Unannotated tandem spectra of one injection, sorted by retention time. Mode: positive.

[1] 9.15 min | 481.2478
vs (over 60%): m/z 481.2419
m (5 to 25%): m/z 425.1916 189.1338 479.2720 109.1033 233.7775 152.0854 326.2975 81.0664 166.0900 201.0492 256.2652 158.0982 275.0838

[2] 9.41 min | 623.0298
vs (over 60%): m/z 540.0032 623.0292
s (25 to 60%): m/z 393.9754 558.0121 477.9854 455.9872 354.9469 329.9660 416.9590 242.2872 541.0093 475.9921
m (5 to 25%): m/z 97.0771 332.9372

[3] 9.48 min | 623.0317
vs (over 60%): m/z 623.0335
s (25 to 60%): m/z 540.0063 621.4219 475.9946 219.1781 620.1560
m (5 to 25%): m/z 477.9846 289.9433 219.2124 292.2938 541.0407 608.4057 621.3693 245.7712

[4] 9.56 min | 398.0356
vs (over 60%): m/z 383.3296 379.3090 157.1048 109.1017 107.0882 365.3162 383.0169 147.0820
s (25 to 60%): m/z 175.1127 161.1002 298.1278 95.0730 215.1818 230.1955

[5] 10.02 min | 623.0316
vs (over 60%): m/z 264.2710 540.0078
s (25 to 60%): m/z 477.9866 623.0311 621.4097 475.9900 331.9575
m (5 to 25%): m/z 393.9723 455.9844 266.0428 288.9358 620.3731 558.0238 307.2437

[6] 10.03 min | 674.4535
vs (over 60%): m/z 156.1387
s (25 to 60%): m/z 200.1641 672.6306
m (5 to 25%): m/z 674.4531 100.0771 205.1027 260.1630 338.3415 139.1145 326.3116 203.1243 117.0864 177.1164 239.9879

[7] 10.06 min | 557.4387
vs (over 60%): m/z 557.4393
m (5 to 25%): m/z 357.0628 172.0865 337.1439 266.2474 200.1987 401.2633 517.3919 254.0930 135.1272 469.3535 404.1994 275.1496 187.1107

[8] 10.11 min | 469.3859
vs (over 60%): m/z 469.3842
m (5 to 25%): m/z 163.1236 121.0774 173.0891 384.3232 329.2083 247.1726 70.9443 409.2984 417.3487
w (up to 5%): m/z 241.2086 124.0926 449.3935 138.1290

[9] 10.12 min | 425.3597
vs (over 60%): m/z 425.3587
m (5 to 25%): m/z 117.0862 109.1031 381.2933 195.1400 413.1399 209.1249 423.3518 82.9491 355.0818 381.3438 255.2347 264.2592 177.8046

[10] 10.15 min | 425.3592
vs (over 60%): m/z 425.3590
m (5 to 25%): m/z 407.3058 110.0706 163.1488 95.0857 126.9722 121.0992 371.1681 322.2623 357.1297 184.8818 423.3270 167.0747 211.1530

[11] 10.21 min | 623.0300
vs (over 60%): m/z 540.0034 623.0336 264.2697
s (25 to 60%): m/z 558.0159 415.9763 265.2722 620.3698
m (5 to 25%): m/z 331.9580 475.9867 282.2802 541.0061 559.0128 456.0863 621.4594

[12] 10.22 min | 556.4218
vs (over 60%): m/z 283.2633 124.1149
s (25 to 60%): m/z 274.1650
m (5 to 25%): m/z 281.8568 123.1192 268.3008 313.0934 82.9498 115.9661 443.3415 298.2166 339.2453 102.9751 107.9723

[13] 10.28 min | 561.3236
vs (over 60%): m/z 282.2799 310.3125 561.3215
s (25 to 60%): m/z 559.3801
m (5 to 25%): m/z 299.3079 327.3374 264.2723 281.2994 124.1170 559.4200 139.0722 233.1666 155.0733 85.0993

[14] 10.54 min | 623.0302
vs (over 60%): m/z 264.2702
s (25 to 60%): m/z 540.0027 265.2698 95.0858 282.2803 623.0264 619.4117
m (5 to 25%): m/z 282.3208 620.3689 354.3853 558.0101 455.0578 303.3534 476.9846

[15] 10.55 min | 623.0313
vs (over 60%): m/z 623.0285 540.0093
s (25 to 60%): m/z 313.2766 541.0148 264.2671 558.0240 620.4472 282.2780 477.9897
m (5 to 25%): m/z 223.1360 455.9853 511.2521 415.9678 265.2766

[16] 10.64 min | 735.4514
vs (over 60%): m/z 735.4430
s (25 to 60%): m/z 206.1429 350.2812
m (5 to 25%): m/z 113.1430 484.3240 559.5158 693.0081 323.0126 654.8656 120.9638 283.0916 519.1337 617.5359 706.7124

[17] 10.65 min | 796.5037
vs (over 60%): m/z 738.5480
s (25 to 60%): m/z 739.5496 793.4847
m (5 to 25%): m/z 740.5449 794.4942 261.1825 497.1294 287.1783 340.3671 355.6931 87.0449 453.7025 623.2996 625.2515

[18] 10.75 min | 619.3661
vs (over 60%): m/z 619.3629 540.0144 264.2718
s (25 to 60%): m/z 477.9852 558.0179 559.5081 413.9653 451.3432 617.4032 133.1037
m (5 to 25%): m/z 150.1378 93.0232 290.9943 617.5267

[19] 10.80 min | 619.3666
vs (over 60%): m/z 619.3636
s (25 to 60%): m/z 264.2720
m (5 to 25%): m/z 477.9940 415.9675 540.9998 598.4889 304.1124 167.9239 351.9612 85.0974 181.9531 574.3730 282.2777 283.1233

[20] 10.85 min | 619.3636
vs (over 60%): m/z 540.0068 619.3658
s (25 to 60%): m/z 393.9644 559.5070 573.3633 477.9906 211.0952 140.0512 187.0314 264.2683 490.3483 331.9530 102.0753 594.3906

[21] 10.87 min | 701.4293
vs (over 60%): m/z 701.4329
s (25 to 60%): m/z 264.2657
m (5 to 25%): m/z 503.5065 260.0880 150.1254 520.5021 444.3594 607.5486 466.8027 247.2445 288.1963 265.2735 255.1712 109.9227

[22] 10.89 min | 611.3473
vs (over 60%): m/z 313.1797
s (25 to 60%): m/z 553.3889 554.3907 314.1873
m (5 to 25%): m/z 263.1940 609.3386 555.4009 264.2142 310.3457 275.1494 350.0618 611.3528 151.0647 309.3344

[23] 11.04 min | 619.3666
vs (over 60%): m/z 619.3646
s (25 to 60%): m/z 477.9998
m (5 to 25%): m/z 415.9726 264.2685 413.9803 540.0278 263.2097 351.9606 393.9670 182.9704 310.9968 575.3061 349.9608 353.9668

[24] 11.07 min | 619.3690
vs (over 60%): m/z 619.3655
s (25 to 60%): m/z 264.2692 313.1798 553.3984 167.0188 314.1857 87.0469 283.2811 540.0104 443.3051 502.9667
m (5 to 25%): m/z 579.0620 617.5331 574.3723

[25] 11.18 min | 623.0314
vs (over 60%): m/z 621.3804 264.2710 619.3608
s (25 to 60%): m/z 620.3722 455.9968 331.9409 282.2859 623.0277 540.0150 268.9821 357.1303 560.5228 575.3693 393.9680

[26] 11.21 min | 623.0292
vs (over 60%): m/z 623.0260 264.2705 539.9997
s (25 to 60%): m/z 265.2747 620.3764 282.2848 476.0155 415.9730 176.0621 285.8186 268.9818 457.9927 287.8048 252.2708

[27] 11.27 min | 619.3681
vs (over 60%): m/z 619.3690
s (25 to 60%): m/z 264.2739 282.2774
m (5 to 25%): m/z 604.6022 342.7877 559.5222 222.0797 371.9768 561.4072 455.9785 475.4100 515.3042 573.3505 451.4015

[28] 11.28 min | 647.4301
vs (over 60%): m/z 264.2668
s (25 to 60%): m/z 282.2807 647.4274
m (5 to 25%): m/z 588.5462 82.0680 109.0262 265.2796 352.7930 604.9587 110.0957 233.0754 277.2337 575.4067 645.6749

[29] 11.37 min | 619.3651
vs (over 60%): m/z 619.3635 264.2687 558.0125
s (25 to 60%): m/z 217.0838 540.0096 450.3121 173.1203 102.0934 282.2884 455.9866 559.5056 415.9443 475.9885 393.9612

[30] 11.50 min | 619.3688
vs (over 60%): m/z 619.3623
s (25 to 60%): m/z 264.2686
m (5 to 25%): m/z 616.5757 154.1591 262.2525 351.9535 494.0193 129.0665 345.1593 149.1313 95.0861 161.0186 474.9997 307.1817

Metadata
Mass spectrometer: maXis
Study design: Cystic fibrosis bacterial and fungal isolates were grown in artificial sputum medium in plate format and profiled by LC-MS/MS. The design is a collection of isolates with blanks and mixed-culture controls, not a designed comparison.
Run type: blank
Study: CF Strains ASM Media
